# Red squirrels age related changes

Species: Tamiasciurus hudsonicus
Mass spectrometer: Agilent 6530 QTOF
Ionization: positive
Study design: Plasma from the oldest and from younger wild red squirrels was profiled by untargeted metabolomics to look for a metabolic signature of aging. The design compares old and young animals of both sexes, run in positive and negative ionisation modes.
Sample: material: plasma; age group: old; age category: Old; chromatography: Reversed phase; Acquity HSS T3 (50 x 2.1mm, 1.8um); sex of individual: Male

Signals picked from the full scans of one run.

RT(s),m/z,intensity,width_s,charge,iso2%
1726,898.778,3.2e3,44,-,-
1728,906.756,2.9e3,39,-,-
1736,670.559,3.5e3,9,-,-
1746,159.000,3.3e3,7,-,-
1751,921.751,6.8e3,24,-,-
1751,894.697,6.1e3,13,-,-
1752,922.756,4.3e3,25,-,-
1753,671.564,4.1e3,12,1,-
1753,896.718,3.0e3,15,-,-
1761,870.697,6.5e3,13,1,-
1768,685.542,4.0e3,14,-,-
1772,897.699,3.0e3,21,-,-
1775,672.627,1.0e4,10,-,-
1776,895.688,1.0e4,34,1,-
1777,673.630,5.5e3,9,1,-
1796,143.034,4.1e3,5,-,-
